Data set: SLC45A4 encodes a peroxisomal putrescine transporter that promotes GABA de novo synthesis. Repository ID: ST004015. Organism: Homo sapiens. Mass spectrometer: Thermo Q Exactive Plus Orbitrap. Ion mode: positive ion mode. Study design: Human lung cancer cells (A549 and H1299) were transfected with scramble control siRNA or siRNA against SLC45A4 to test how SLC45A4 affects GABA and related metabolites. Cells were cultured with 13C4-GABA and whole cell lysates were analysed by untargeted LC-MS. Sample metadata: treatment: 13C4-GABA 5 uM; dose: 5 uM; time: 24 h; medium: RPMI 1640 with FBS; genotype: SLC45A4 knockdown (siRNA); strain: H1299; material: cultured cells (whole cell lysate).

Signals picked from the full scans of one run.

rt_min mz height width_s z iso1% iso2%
8.91 114.128 7.8e4 65 - - -
8.91 328.057 6.0e4 8 - - -
8.91 336.132 3.7e4 4 - - -
8.91 293.090 3.2e4 6 - - -
8.91 406.058 2.4e5 10 - - -
8.91 390.081 7.9e4 8 - - -
8.91 387.064 7.1e4 9 - - -
8.91 239.665 6.9e4 48 - - -
8.91 189.018 3.7e4 26 - - -
8.91 112.979 3.2e4 31 - - -
8.91 300.062 3.1e4 5 - - -
8.92 339.096 1.1e5 10 - - -
8.92 406.201 6.3e4 10 - - -
8.92 659.139 6.1e4 7 - - -
8.92 697.085 5.2e4 9 - - -
8.92 385.272 4.6e4 18 - - -
8.92 444.004 4.4e4 14 - - -
8.92 340.080 6.2e4 14 - - -
8.92 356.075 5.1e4 14 - - -
8.92 361.047 3.5e4 12 - - -
8.92 257.099 3.4e4 25 - - -
8.93 407.207 1.5e5 12 - - -
8.93 409.045 9.0e4 12 - - -
8.93 389.222 3.1e4 4 - - -
8.93 428.040 5.0e4 15 - - -
8.94 386.277 1.5e5 15 - - -
8.95 374.036 9.0e4 18 - - -
8.95 368.019 1.3e5 14 - - -
8.95 450.022 9.3e4 18 - - -
8.96 247.166 1.5e5 309 - - -
8.96 223.058 4.6e4 67 - - -
8.96 526.008 4.3e4 16 - - -
8.96 479.075 3.9e4 8 - - -
8.99 136.078 8.5e4 22 - - -
8.99 88.040 5.9e4 20 - - -
9.00 116.034 3.3e4 15 - - -
9.00 141.138 3.1e4 78 - - -
9.01 213.018 5.8e4 19 - - -
9.01 273.167 3.1e4 40 - - -
9.02 178.008 8.5e4 19 - - -
9.02 232.012 6.1e4 18 - - -
9.06 254.044 4.0e4 21 - - -
9.06 180.109 3.1e4 23 - - -
9.07 253.994 9.0e4 22 - - -
9.07 84.081 3.1e4 33 - - -
9.07 147.168 2.1e5 69 - - -
9.07 275.976 4.8e4 23 - - -
9.10 175.001 7.5e4 61 - - -
9.10 139.018 4.9e4 66 - - -
9.11 139.123 1.2e5 117 - - -
9.11 183.024 7.1e4 68 - - -
9.12 133.133 7.1e4 199 - - -
9.12 129.139 1.4e5 65 - - -
9.13 156.149 3.3e4 78 - - -
9.15 299.970 8.8e4 26 - - -
9.16 199.039 2.0e5 64 - - -
9.16 219.017 4.5e4 52 - - -
9.16 116.986 4.0e4 31 - - -
9.16 159.016 3.9e4 64 - - -
9.18 143.995 8.6e4 65 - - -
9.18 182.026 7.1e4 68 - - -
9.18 282.932 4.2e4 95 - - -
9.19 141.005 1.6e5 70 - - -
9.19 86.097 6.7e4 134 - - -
9.19 364.016 4.0e4 24 - - -
9.19 183.032 3.8e4 68 - - -
9.19 237.978 3.1e4 33 - - -
9.20 201.026 1.7e5 61 - - -
9.20 206.027 1.4e5 33 - - -
9.20 242.052 1.0e5 63 - - -
9.20 280.953 5.3e4 41 - - -
9.20 281.029 4.9e4 24 - - -
9.20 173.078 3.9e4 25 - - -
9.21 297.007 5.7e4 20 - - -
9.21 378.959 4.4e4 26 - - -
9.21 176.996 3.3e4 65 - - -
9.21 112.095 4.1e4 72 - - -
9.22 255.980 8.7e4 24 - - -
9.22 322.989 7.5e4 24 - - -
9.22 177.007 7.3e4 57 - - -
9.22 204.015 6.3e4 56 - - -
9.22 340.996 5.8e4 23 - - -
9.22 297.990 2.0e5 26 - - -
9.22 339.017 8.2e4 24 - - -
9.22 496.956 7.9e4 21 - - -
9.22 323.039 3.1e4 23 - - -
9.23 420.970 2.1e5 24 1 13 -
9.23 158.996 1.5e5 58 - - -
9.23 260.044 1.0e5 55 - - -
9.23 256.964 3.7e4 24 - - -
9.23 480.978 3.3e4 21 - - -
9.24 218.033 2.3e5 59 - - -
9.24 404.992 6.7e4 24 - - -
9.24 279.920 5.9e4 30 - - -
9.24 239.018 4.4e4 29 - - -
9.24 139.988 3.6e4 97 - - -
9.24 263.984 5.5e4 89 - - -
9.24 213.970 3.1e4 27 - - -
9.25 129.102 2.1e5 266 - - -
9.25 170.165 1.7e5 43 - - -
9.26 185.021 2.2e5 70 - - -
9.26 379.993 1.0e5 24 - - -
9.26 97.992 4.6e4 60 - - -
9.26 502.973 6.8e4 21 - - -
9.26 296.956 3.8e4 29 - - -
9.27 85.077 6.8e4 524 - - -
9.28 198.989 1.3e5 42 - - -
9.30 91.052 3.1e4 103 - - -
9.31 177.050 5.1e4 7 - - -
9.31 221.014 3.3e4 7 - - -
9.31 460.962 3.1e4 16 - - -
9.35 344.984 1.9e5 35 - - -
9.35 426.987 7.7e4 33 - - -
9.37 247.003 1.5e5 90 - - -
9.47 245.113 1.4e5 7 - - -
9.49 357.919 3.2e4 12 - - -
9.49 218.974 1.3e5 12 - - -
9.49 281.933 1.0e5 13 - - -
9.49 243.973 3.2e4 12 - - -
9.50 164.920 2.5e5 17 - - -
9.50 322.909 9.5e4 16 - - -
9.50 260.001 9.2e4 16 - - -
9.50 240.906 7.5e4 12 - - -
9.51 183.965 3.4e4 18 - - -
9.51 259.951 1.6e5 14 - - -
9.52 246.923 5.5e4 16 - - -
9.53 284.870 1.1e5 14 - - -
9.53 180.894 3.1e4 16 - - -
9.55 262.888 1.4e5 14 - - -
9.56 306.851 4.6e4 15 - - -
9.57 274.959 5.5e4 17 - - -
9.60 231.097 5.2e4 7 - - -
9.63 392.033 4.3e4 11 - - -
9.63 370.052 9.1e4 10 - - -
9.65 436.341 1.0e5 77 - - -
9.66 668.017 5.3e4 7 - - -
9.66 631.074 5.2e4 7 - - -
9.66 422.035 4.6e4 8 - - -
9.66 389.214 4.4e4 99 - - -
9.66 186.112 4.2e4 800 - - -
9.66 306.263 3.2e4 376 - - -
9.66 432.387 3.2e4 73 - - -
9.67 652.052 1.4e5 7 1 20 -
9.67 646.035 5.6e4 7 - - -
9.67 138.055 4.7e4 10 - - -
9.67 350.217 4.6e4 56 - - -
9.67 186.076 4.1e4 8 - - -
9.68 630.070 2.5e5 7 - - -
9.68 625.114 1.3e5 7 1 20 -
9.69 204.086 1.7e5 8 - - -
9.69 205.082 4.9e4 6 - - -
9.69 674.033 4.9e4 7 - - -
9.71 85.042 3.1e4 7 - - -
9.72 273.253 4.1e4 85 - - -
9.73 157.080 3.6e4 25 - - -
9.76 332.561 6.1e4 7 - - -
9.76 784.065 6.1e4 8 - - -
9.76 280.175 5.1e4 82 - - -
9.76 478.323 4.5e4 10 - - -
9.76 351.535 4.2e4 9 - - -
9.77 686.097 2.1e5 8 1 27 -
9.77 175.119 4.5e4 13 - - -
9.77 239.665 4.1e4 20 - - -
9.77 702.063 3.5e4 6 - - -
9.78 708.079 8.0e4 8 1 26 -
9.79 164.056 3.3e4 14 - - -
9.80 110.072 4.8e4 54 - - -
9.81 335.073 6.9e4 7 - - -
9.81 189.073 3.5e4 72 - - -
9.84 191.066 1.4e5 8 - - -
9.88 325.043 9.1e4 12 - - -
9.89 350.155 7.0e4 7 - - -
9.89 347.024 3.6e4 10 - - -
9.89 118.065 3.6e4 253 - - -
9.90 349.061 6.1e4 7 - - -
9.91 327.079 1.7e5 7 - - -
9.93 112.051 4.1e4 18 - - -
9.94 315.058 8.3e4 11 - - -
9.95 337.040 3.1e4 13 - - -
9.96 216.014 3.2e4 9 - - -
9.97 234.025 5.4e4 8 - - -
9.97 162.907 1.1e5 71 - - -
9.98 111.056 6.0e4 145 - - -
9.98 184.889 5.7e4 43 - - -
9.99 584.088 2.0e5 9 1 19 -
9.99 405.009 8.0e4 11 - - -
9.99 611.025 6.3e4 11 - - -
10.02 589.044 1.1e5 10 - - -
10.02 157.049 3.2e4 235 - - -
10.03 422.035 9.5e4 10 - - -
10.03 244.190 8.5e4 209 - - -
10.03 338.341 5.5e4 109 - - -
10.03 437.345 3.3e4 81 - - -
10.04 200.128 5.9e4 229 - - -
10.04 489.114 3.2e4 5 - - -
10.12 320.896 5.4e4 84 - - -
10.14 322.989 3.1e4 40 - - -
10.15 224.979 3.2e4 93 - - -
10.15 186.995 1.0e5 85 - - -
10.20 108.056 4.0e4 87 - - -
10.20 147.080 3.2e4 213 - - -
10.22 232.169 3.1e4 392 - - -
10.22 384.207 3.1e4 230 - - -
10.23 144.927 8.0e4 76 - - -
10.24 302.973 1.4e5 48 - - -
10.24 192.138 6.0e4 517 - - -
10.24 292.284 3.8e4 501 - - -
10.27 107.967 6.3e4 73 - - -
10.27 233.078 3.8e4 346 - - -
10.28 265.955 5.9e4 74 - - -
10.28 234.917 4.1e4 45 - - -
10.30 168.946 1.0e5 71 - - -
10.32 226.987 3.8e4 52 - - -
10.34 286.942 5.9e4 43 - - -
10.36 378.960 3.8e4 34 - - -
10.36 259.154 3.6e4 209 - - -
10.40 223.074 4.8e4 35 - - -
10.40 306.093 3.3e4 6 - - -
10.43 472.000 5.0e4 15 - - -
10.44 170.057 1.1e5 17 - - -
10.45 450.018 1.3e5 22 - - -
10.48 429.040 4.5e4 23 - - -
10.52 263.087 5.1e4 10 - - -
10.56 324.058 3.9e4 12 - - -
10.56 249.071 6.6e4 12 - - -
10.62 203.150 6.2e4 20 - - -
10.64 364.064 3.1e4 20 - - -
10.65 112.051 3.3e4 37 - - -
10.76 156.042 1.1e5 21 - - -
10.80 237.978 1.5e5 79 - - -
10.80 243.983 5.7e4 77 - - -
10.82 422.035 8.6e4 20 - - -
10.82 195.968 3.1e4 50 - - -
10.88 279.005 9.9e4 72 - - -
10.88 340.883 3.6e4 73 - - -
10.88 316.911 3.5e4 73 - - -
10.88 319.898 3.1e4 65 - - -
10.90 452.844 3.3e4 43 - - -
10.91 240.925 1.4e5 67 - - -
10.92 395.894 3.5e4 47 - - -
10.94 297.916 1.8e5 65 - - -
10.95 275.934 1.1e5 53 - - -
10.95 300.891 7.7e4 59 - - -
10.96 177.957 5.6e4 69 - - -
10.98 354.866 8.2e4 50 - - -
10.98 158.922 5.7e4 85 - - -
10.98 260.010 3.1e4 58 - - -
10.98 380.857 3.7e4 47 - - -
11.00 291.129 4.5e4 11 - - -
11.01 256.889 4.6e4 60 - - -
11.01 360.883 4.4e4 47 - - -
11.02 373.911 4.9e4 40 - - -
11.04 398.830 3.3e4 63 - - -
11.05 316.961 7.4e4 53 - - -
11.05 474.826 3.7e4 40 - - -
11.05 278.880 3.7e4 67 - - -
11.06 376.848 7.4e4 57 - - -
11.09 335.181 4.7e4 153 - - -
11.13 405.009 3.2e4 12 - - -
11.14 603.023 4.1e4 10 - - -
11.16 598.067 7.7e4 9 - - -
11.16 458.001 3.5e4 9 - - -
11.16 423.031 3.3e4 9 - - -
11.16 399.144 1.4e5 18 1 15 -
11.16 367.134 7.3e4 8 - - -
11.16 401.050 3.9e4 10 - - -
11.16 479.981 3.7e4 10 - - -
11.16 304.066 3.7e4 9 - - -
11.16 445.382 3.6e4 126 - - -
11.17 366.040 1.1e5 10 - - -
11.18 464.018 9.2e4 10 - - -
11.19 401.206 1.1e5 166 - - -
11.19 373.175 3.9e4 159 - - -
11.19 183.974 3.4e4 103 - - -
11.21 420.278 8.2e4 156 - - -
11.21 449.337 5.6e4 165 - - -
11.29 149.128 5.2e4 131 - - -
11.29 117.114 4.0e4 152 - - -
11.31 281.942 4.0e4 283 - - -
11.32 218.934 1.1e5 218 - - -
11.33 382.866 6.4e4 62 - - -
11.37 338.892 1.1e5 76 - - -
11.37 236.944 4.6e4 81 - - -
11.39 360.874 7.8e4 75 - - -
11.39 284.959 3.9e4 86 - - -
11.45 179.155 1.5e5 39 - - -
11.47 181.167 3.7e4 35 - - -
11.49 132.140 3.2e4 32 - - -
11.50 151.168 5.4e4 24 - - -
11.53 337.898 4.6e4 19 - - -
11.54 529.985 1.5e5 21 - - -
11.55 135.140 3.9e4 28 - - -
11.55 286.248 3.4e4 170 - - -
11.56 551.967 5.2e4 18 - - -
11.56 404.025 3.5e4 23 - - -
11.57 567.931 3.2e4 19 - - -
11.61 137.065 3.7e4 134 - - -
11.73 180.109 4.7e4 149 - - -
11.80 313.088 9.7e4 34 - - -
11.82 195.134 4.2e4 24 - - -
11.82 373.100 4.8e4 37 - - -
11.82 291.097 4.4e4 33 - - -
11.83 192.123 1.9e5 32 - - -
11.84 444.031 3.4e4 28 - - -
11.84 237.093 7.6e4 35 - - -
11.84 262.050 3.1e4 21 - - -
11.85 304.031 9.1e4 28 - - -
11.85 411.056 3.4e4 31 - - -
11.88 347.995 4.4e4 34 - - -
11.88 119.118 7.3e4 39 - - -
11.91 128.174 8.2e4 35 - - -
11.92 335.070 9.9e4 33 - - -
11.92 297.114 4.8e4 35 - - -
11.93 202.143 3.8e4 36 - - -
11.93 357.052 3.8e4 36 - - -
11.94 185.076 2.7e5 31 1 16 -
11.94 176.122 2.6e5 27 - - -
11.95 326.013 1.0e5 36 - - -
11.95 282.041 4.8e4 32 - - -
11.95 319.096 3.5e4 38 - - -
11.95 271.107 3.1e4 22 - - -
11.96 310.040 3.9e4 29 - - -
11.98 176.116 5.9e4 25 - - -
11.98 364.044 4.5e4 38 - - -
12.00 197.100 5.3e4 35 - - -
12.02 127.143 1.4e5 44 - - -
12.03 112.087 8.4e4 60 - - -
12.03 228.037 7.8e4 37 - - -
12.04 127.098 1.4e5 42 - - -
12.06 288.058 4.3e4 35 - - -
12.08 129.113 7.2e4 41 - - -
12.21 484.975 3.6e4 34 - - -
12.27 502.001 9.6e4 31 - - -
12.29 506.957 3.3e4 32 - - -
12.31 102.034 3.2e4 39 - - -
12.43 85.042 3.3e4 21 - - -
12.47 140.138 6.7e4 30 - - -
12.50 121.102 5.5e4 35 - - -
12.50 140.141 4.6e4 32 - - -
12.53 173.078 3.8e4 118 - - -
12.53 133.097 1.6e5 42 - - -
12.53 91.114 4.8e4 36 - - -
12.55 138.128 1.3e5 36 - - -
12.55 121.124 1.2e5 36 - - -
12.56 376.848 3.1e4 95 - - -
12.63 76.103 4.7e4 38 - - -
12.67 300.937 2.3e5 289 - - -
12.69 613.158 3.3e4 11 - - -
12.73 199.127 3.7e4 19 - - -
12.74 483.991 5.5e4 19 - - -
12.75 147.113 1.1e5 54 - - -
12.77 166.667 5.9e4 40 - - -
12.77 107.142 3.2e4 21 - - -
12.78 92.131 1.0e5 24 - - -
12.78 138.136 6.9e4 18 - - -
12.78 136.121 3.1e4 22 - - -
12.81 110.142 6.4e4 19 - - -
12.81 84.081 3.2e4 45 - - -
12.86 376.923 5.6e4 54 - - -
12.87 158.996 7.7e4 42 - - -
12.87 398.904 4.9e4 50 - - -
12.89 177.007 4.3e4 43 - - -
12.89 157.974 3.2e4 90 - - -
12.89 379.993 3.4e4 43 - - -
12.90 240.916 5.5e4 279 - - -
12.91 187.191 3.3e4 62 - - -
12.91 202.056 3.1e4 40 - - -
12.95 175.001 5.0e4 39 - - -
12.95 239.665 3.7e4 96 - - -
12.95 203.223 1.1e5 52 - - -
12.95 523.997 4.7e4 41 - - -
12.97 260.044 4.6e4 38 - - -
12.97 204.016 3.2e4 46 - - -
12.99 502.973 3.9e4 42 - - -
13.00 338.967 1.3e5 47 - - -
13.00 189.159 3.8e4 22 - - -
13.01 200.004 3.3e4 65 - - -
13.03 420.970 1.0e5 44 - - -
13.03 246.181 3.8e4 11 - - -
13.03 278.955 6.6e4 64 - - -
13.04 297.991 5.5e4 47 - - -
13.07 404.922 6.4e4 213 - - -
13.10 322.918 1.1e5 290 - - -
13.11 382.939 6.6e4 234 - - -
13.21 257.932 6.5e4 11 - - -
13.27 112.095 3.2e4 110 - - -
13.29 259.951 3.8e4 24 - - -
13.29 382.855 3.2e4 65 - - -
13.29 281.933 3.1e4 26 - - -
13.30 262.888 4.3e4 15 - - -
13.30 297.906 3.3e4 26 - - -
13.31 112.051 6.8e4 99 - - -
13.31 142.938 2.7e5 18 - - -
13.32 243.143 9.3e4 11 - - -
13.32 284.879 5.6e4 20 - - -
13.34 262.897 1.2e5 21 - - -
13.37 161.128 7.2e4 13 - - -
13.39 85.042 3.2e4 17 - - -
13.41 144.102 3.2e4 375 - - -
13.43 300.891 6.2e4 79 - - -
